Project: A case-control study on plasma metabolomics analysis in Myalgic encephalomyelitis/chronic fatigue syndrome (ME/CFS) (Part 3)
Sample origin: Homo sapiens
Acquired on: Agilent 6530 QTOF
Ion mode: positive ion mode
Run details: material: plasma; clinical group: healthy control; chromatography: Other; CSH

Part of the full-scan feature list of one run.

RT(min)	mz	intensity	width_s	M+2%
6.17	122.056	1.3e4	10	-
6.19	811.667	1.8e5	6	15
6.21	785.652	1.6e5	7	15
6.21	568.564	1.9e4	6	-
6.21	810.598	9.9e3	6	-
6.22	788.616	2.8e5	6	14
6.23	194.117	9.4e3	76	-
6.24	684.202	1.0e4	5	-
6.28	815.635	1.5e4	8	-
6.32	814.632	2.7e4	8	-
6.33	720.553	5.3e4	6	13
6.33	122.062	1.1e4	8	-
6.37	694.633	1.2e4	6	-
6.40	550.627	7.6e4	6	11
6.40	610.540	2.2e4	5	11
6.44	641.513	1.0e4	6	-
6.45	663.565	1.5e4	5	-
6.45	641.510	1.2e4	4	-
6.46	636.555	6.2e4	5	14
6.46	773.652	3.6e4	7	18
6.46	720.648	2.6e4	5	17
6.47	706.633	1.7e4	5	16
6.48	122.059	1.3e4	23	-
6.55	565.565	1.2e4	6	-
6.56	799.667	3.3e4	8	16
6.56	652.670	2.2e4	5	13
6.56	666.683	9.5e3	6	-
6.63	696.648	9.3e3	6	-
6.75	876.683	9.2e3	6	-
6.76	122.058	1.3e4	31	-
6.77	813.683	2.8e5	7	17
6.77	632.596	3.7e4	6	14
6.77	835.665	1.4e4	7	-
6.78	787.668	2.6e5	7	14
6.78	548.503	1.0e5	6	9
6.78	618.580	2.7e4	6	-
6.78	575.514	2.5e4	7	-
6.78	809.649	1.3e4	6	25
6.78	604.565	1.1e4	5	12
6.78	590.549	1.0e4	6	16
6.78	475.412	9.2e3	4	-
6.92	696.648	1.6e4	6	-
6.92	682.632	1.2e4	6	-
6.93	612.556	2.0e4	6	-
6.97	827.696	1.1e4	4	18
6.98	722.664	2.1e4	6	-
6.98	708.648	1.6e4	5	15
6.98	827.699	1.1e4	8	18
6.99	638.572	3.9e4	6	-
7.00	665.582	1.0e4	6	-
7.12	801.683	7.4e4	7	16
7.35	122.058	1.3e4	3	-
7.45	122.062	1.1e4	12	-
7.47	815.698	1.4e5	7	16
7.48	536.436	4.3e4	7	10
7.59	647.457	2.5e4	6	15
7.65	122.059	1.5e4	13	-
7.65	648.627	1.2e4	6	21
7.69	622.613	1.6e4	6	-
7.72	122.061	1.2e4	4	-
7.78	122.059	1.1e4	7	-
7.90	425.196	4.3e4	175	-
7.98	439.212	3.8e4	174	-
8.02	636.627	1.2e4	6	-
8.04	122.060	1.2e4	24	-
8.16	540.468	2.9e4	6	11
8.34	650.643	4.0e4	6	16
8.34	632.632	1.3e4	6	-
8.36	537.440	4.4e4	8	-
8.39	536.436	1.0e5	7	-
8.48	542.483	1.1e4	6	16
8.58	122.064	9.7e3	5	-
8.71	227.206	7.9e4	249	-
8.72	122.060	1.3e4	28	-
8.74	253.239	1.7e4	268	-
8.76	214.193	1.2e4	239	-
8.81	240.227	1.3e4	198	-
8.95	212.196	3.1e4	251	-
8.95	453.228	1.2e4	166	-
9.08	226.211	3.3e4	249	-
9.14	241.221	2.9e4	247	-
9.31	842.722	1.0e4	9	-
9.32	122.059	1.2e4	36	-
9.34	868.737	2.3e4	10	-
9.37	918.754	1.3e4	15	-
9.40	894.753	4.3e4	7	26
9.40	964.825	1.4e4	6	29
9.41	950.796	1.0e4	6	-
9.42	880.717	1.8e4	6	31
9.45	944.770	1.9e4	7	-
9.52	225.208	2.2e5	249	-
9.52	213.190	8.0e4	250	-
9.53	239.224	7.9e4	201	-
9.54	211.193	2.2e5	264	-
9.56	792.705	9.6e3	7	-
9.59	888.798	9.5e3	7	-
9.61	818.722	2.6e4	6	22
9.62	922.773	1.1e4	8	-
9.66	844.737	8.7e4	6	21
9.66	914.815	3.0e4	7	25
9.66	928.830	1.9e4	7	25
9.75	870.754	1.7e5	9	22
9.75	940.831	6.9e4	9	28
9.75	954.846	3.6e4	9	23
9.75	875.710	1.8e4	8	29
9.76	688.602	2.4e4	6	16
9.76	899.775	1.4e4	8	-
9.76	369.351	1.1e4	6	-
9.76	926.809	1.1e4	6	-
9.77	896.769	1.8e5	7	27
9.77	901.727	1.9e4	7	23
9.77	952.827	1.0e4	9	-
9.79	966.847	7.2e4	7	-
9.79	980.862	3.4e4	7	27
9.81	990.846	2.4e4	6	-
9.81	1004.861	1.5e4	6	-
9.82	920.769	8.3e4	6	-
9.84	946.785	4.5e4	6	36
9.84	1016.862	1.3e4	6	40
9.89	858.754	2.1e4	7	24
9.90	799.714	1.7e4	6	-
9.90	929.834	9.2e3	6	-
9.90	784.695	2.2e4	6	-
9.92	798.711	2.6e4	6	-
9.92	741.630	1.1e4	6	-
9.93	714.617	9.4e4	6	17
9.93	785.699	1.4e4	6	-
9.93	884.769	1.1e4	7	-
9.94	719.574	1.2e4	7	-
9.99	966.846	3.5e4	7	-
9.99	794.722	1.1e4	6	19
10.00	980.862	2.0e4	6	-
10.00	748.696	1.7e4	6	21
10.00	901.726	1.1e4	6	-
10.00	896.768	1.0e5	7	-
10.00	992.861	3.7e4	6	26
10.00	1006.877	1.8e4	6	34
10.00	734.680	1.3e4	6	20
10.02	922.784	1.1e5	6	-
10.02	664.602	4.4e4	6	14
10.02	890.814	3.7e4	6	19
10.02	904.829	1.9e4	6	19
10.02	927.743	1.3e4	6	-
10.03	820.737	6.6e4	6	20
10.05	849.762	1.5e4	7	-
10.06	930.846	5.9e4	6	24
10.07	916.831	1.3e5	6	23
10.07	851.709	3.2e4	7	21
10.07	122.056	1.3e4	57	-
10.07	888.796	1.3e4	6	-
10.08	846.754	3.1e5	7	21
10.08	902.804	1.6e4	10	-
10.13	877.725	1.7e5	6	21
10.13	956.862	1.3e5	7	23
10.13	928.826	3.7e4	7	-
10.13	914.812	3.0e4	6	-
10.13	935.683	9.2e3	6	54
10.14	872.768	2.3e6	5	20
10.14	942.847	4.1e5	6	26
10.14	893.699	1.2e4	6	35
10.15	898.784	1.1e6	6	25
10.15	968.862	1.9e5	7	25
10.15	903.741	7.9e4	7	24
10.15	982.877	5.7e4	8	25
10.15	954.843	1.6e4	8	-
10.15	940.826	1.1e4	9	-
10.19	690.618	4.7e5	7	15
10.19	369.351	3.4e5	6	6
10.19	673.591	1.7e4	6	-
10.20	695.573	7.0e4	7	14
10.20	927.768	1.7e4	4	-
10.20	922.785	1.9e5	6	-
10.20	948.800	7.3e4	6	-
10.20	717.629	1.5e4	6	26
10.20	922.999	1.4e4	5	-
10.22	992.862	3.3e4	6	-
10.22	774.711	3.0e4	4	19
10.22	760.695	2.2e4	5	19
10.22	1018.876	1.4e4	6	30
10.22	1006.877	1.2e4	6	-
10.22	835.756	1.1e4	9	-
10.22	929.790	9.1e3	5	-
10.26	834.754	1.4e4	9	-
10.29	861.772	4.4e4	6	-
10.29	425.196	2.6e4	11	-
10.29	931.849	2.1e4	6	-
10.31	860.769	6.8e4	6	-
10.31	930.845	3.4e4	6	-
10.31	862.775	1.6e4	6	-
10.32	887.787	3.2e4	8	-
10.34	716.634	9.7e3	6	-
10.34	994.878	3.8e4	8	-
10.34	640.601	2.0e4	4	17
10.34	1008.894	1.7e4	6	33
10.34	710.679	9.2e3	4	17
10.37	886.785	4.4e4	8	-
10.37	903.744	2.0e4	6	24
10.37	929.758	1.7e4	5	-
10.38	898.785	2.2e5	6	-
10.40	924.800	2.0e5	9	-
10.40	750.711	3.0e4	6	16
10.40	694.637	2.1e4	8	-
10.40	708.665	1.2e4	6	-
10.40	796.737	1.2e4	6	-
10.40	722.679	1.2e4	7	-
10.41	671.574	2.7e5	6	-
10.41	1322.162	4.0e4	6	-
10.41	736.695	2.8e4	7	18
10.41	729.531	1.5e4	5	-
10.43	369.350	1.3e6	6	5
10.43	205.085	6.0e4	8	-
10.43	827.710	1.2e4	5	22
10.43	687.547	1.1e4	6	-
10.44	666.617	2.5e6	6	14
10.44	279.158	1.6e5	8	3
10.44	391.283	1.1e5	7	6
10.44	1320.154	7.7e4	6	-
10.44	149.023	4.8e4	8	-
10.44	673.580	3.9e4	6	-
10.44	649.591	2.8e4	6	13
10.44	822.754	1.4e5	6	18
10.44	1017.935	4.4e4	6	-
10.44	892.831	3.5e4	6	-
10.44	854.729	3.0e4	6	9
10.47	848.770	9.1e5	7	20
10.47	918.847	1.8e5	7	23
10.47	853.725	5.3e4	6	-
10.47	693.632	4.2e4	8	-
10.47	890.811	1.1e4	7	-
10.47	206.090	9.3e3	8	-
10.48	692.633	5.8e4	6	-
10.48	932.861	4.8e4	8	21
10.48	915.812	2.0e4	7	-
10.48	938.707	9.3e3	6	-
10.53	874.784	5.1e6	6	23
10.53	944.864	9.0e5	6	24
10.53	879.742	2.8e5	6	19
10.53	958.879	2.2e5	6	24
10.53	905.759	1.2e5	6	-
10.53	930.846	7.0e4	6	-
10.53	916.827	5.3e4	6	-
10.53	950.816	2.9e4	15	-
10.53	951.816	2.9e4	15	-
10.53	895.716	2.2e4	6	26
10.53	929.817	1.9e4	6	-
10.53	937.700	1.6e4	6	-
10.54	900.800	2.1e6	6	25
10.54	970.879	3.1e5	7	27
10.54	956.862	2.7e4	8	-
10.54	942.844	2.0e4	8	-
10.55	927.815	9.7e4	7	-
10.55	984.894	8.9e4	8	26
10.55	921.731	1.0e4	6	-
10.67	862.784	6.7e4	6	21
10.67	932.860	3.4e4	6	26
10.67	836.770	1.7e4	6	-
10.67	906.836	1.1e4	3	-
10.69	240.227	1.2e4	16	-
10.69	889.803	5.1e4	7	10
10.69	953.833	1.4e4	19	-
10.72	888.801	7.1e4	7	-
10.72	214.193	1.0e4	18	-
10.73	241.221	2.6e4	17	-
10.73	952.831	1.6e4	12	-
10.73	915.814	1.0e4	7	-
10.74	225.208	2.1e5	17	-
10.74	239.224	7.7e4	16	-
10.74	253.239	1.6e4	20	-
10.75	211.193	2.1e5	19	34
10.75	425.196	3.0e4	14	-
10.75	439.212	2.3e4	14	-
10.76	227.206	7.5e4	16	-
10.77	226.211	3.1e4	17	-
10.79	996.895	2.4e4	5	-
10.79	1010.910	1.7e4	4	25
10.83	926.820	1.2e5	6	-
10.84	853.800	3.2e4	6	-
10.84	897.736	1.5e4	7	-
10.84	939.721	1.4e4	7	-
10.85	850.791	6.9e5	6	-
10.85	881.762	2.2e5	6	21
10.85	879.816	2.0e5	6	-
10.85	962.906	3.9e4	7	-
10.85	824.775	3.4e4	6	19
10.85	919.853	2.2e4	7	-
10.86	948.891	1.6e5	6	5
10.86	920.868	1.4e5	6	22
10.86	855.746	4.2e4	6	21
10.86	894.847	1.1e4	11	26
10.88	876.805	3.8e6	6	23
10.88	852.797	1.3e5	6	-
10.88	934.880	4.2e4	7	-
10.88	918.847	3.6e4	7	-
10.88	946.885	6.7e5	6	-
10.88	960.900	1.5e5	7	-
10.88	932.867	5.4e4	7	-
10.88	392.288	2.0e4	9	-
10.88	917.834	1.8e4	5	-
10.88	963.908	1.2e4	7	-
10.88	898.740	1.1e4	7	-
10.88	923.873	9.9e3	6	-
10.89	902.820	1.6e6	6	25
10.89	972.899	2.4e5	7	27
10.90	958.882	2.0e4	9	-
10.90	944.862	1.7e4	9	-
10.91	369.352	7.5e5	6	5
10.91	668.637	2.4e5	6	14
10.91	391.285	7.0e4	9	-
10.91	986.913	5.8e4	9	32
10.92	907.778	9.7e4	7	23
10.92	928.834	9.7e4	7	44
10.92	1324.193	4.3e4	6	48
10.92	673.592	2.6e4	7	14
10.92	1019.955	2.3e4	6	35
10.93	1298.174	3.8e4	4	48
10.93	1273.161	1.0e4	3	-
10.97	998.911	1.7e4	9	-
10.98	122.056	1.3e4	22	-
11.02	865.803	1.1e4	8	14
11.03	940.912	4.8e4	6	11
11.03	892.821	1.2e4	7	-
11.04	896.838	1.2e4	5	-
11.04	925.892	1.1e4	6	33
11.04	911.875	1.0e4	6	32
11.05	953.925	4.3e4	6	27
11.05	874.787	1.5e4	6	-
11.06	869.832	1.4e5	6	21
11.06	939.909	7.1e4	6	-
11.07	890.816	5.5e4	7	-
11.07	864.800	1.6e4	9	-
11.12	122.063	9.7e3	3	-
11.13	228.208	1.4e4	45	-
11.15	922.877	1.2e4	11	-
11.15	936.887	9.1e3	11	-
11.16	852.800	2.0e4	10	26
11.23	934.872	1.0e4	7	-
11.23	122.059	9.7e3	4	-
11.26	883.773	1.0e4	6	27
11.27	904.832	2.2e5	6	27
11.27	878.816	1.1e5	6	22
11.27	974.909	1.1e5	6	23
11.27	988.925	6.1e4	6	28
11.27	948.893	6.0e4	6	25
11.27	931.848	4.1e4	6	18
11.27	930.847	4.0e4	6	-
11.27	962.909	3.4e4	6	26
11.27	909.789	2.4e4	6	-
11.27	1000.925	1.7e4	6	27
11.27	960.891	1.6e4	6	-
11.27	946.876	1.4e4	6	-
11.27	1014.940	9.5e3	8	28
11.31	122.057	1.1e4	12	-
11.34	369.350	1.6e4	7	-
11.35	778.740	9.2e3	6	-
11.36	792.757	1.8e4	6	21
11.37	722.680	4.6e4	6	17
11.37	367.333	4.1e4	6	-
11.37	806.773	2.1e4	6	24
11.37	793.759	1.1e4	4	-
11.50	453.228	9.6e3	44	-
11.52	253.239	1.7e4	47	-
11.52	240.227	1.5e4	45	-
11.53	211.193	2.5e5	46	-
11.53	225.208	2.5e5	46	36
11.53	213.190	8.7e4	46	1
11.53	880.832	1.1e4	5	22
11.55	425.196	3.2e4	43	-
11.55	241.221	3.0e4	45	-
11.55	439.212	2.9e4	43	-
11.56	239.224	9.5e4	45	-
11.56	212.196	3.5e4	46	-
11.62	932.863	1.4e4	6	33
11.63	906.846	1.5e4	6	-
11.63	976.923	9.2e3	5	-
11.68	301.141	2.1e4	77	-
11.70	767.745	9.1e3	11	-
11.71	731.658	2.2e4	6	-
11.71	206.089	1.0e4	13	-
11.73	280.162	3.7e4	8	-
11.73	751.706	2.3e4	10	-
11.74	369.350	2.4e6	6	4
11.74	724.695	2.1e6	6	16
11.74	1436.311	2.1e5	6	62
11.74	1076.012	1.7e5	6	36
11.74	729.652	1.2e5	6	-
11.74	391.283	1.1e5	7	7
11.74	149.023	5.3e4	9	-
11.74	707.669	2.2e4	6	18
11.75	205.085	7.1e4	8	-
11.76	279.158	1.9e5	8	-
11.76	787.611	1.3e4	5	51
11.80	808.789	4.4e4	11	20
11.80	794.774	3.8e4	12	-
11.81	780.757	1.7e4	12	19
11.81	766.742	1.6e4	12	-
11.84	439.212	1.5e4	16	-
11.86	122.056	1.5e4	56	-
11.86	751.562	1.2e4	105	-
11.92	764.575	9.9e3	68	-
11.94	144.174	9.7e3	53	-
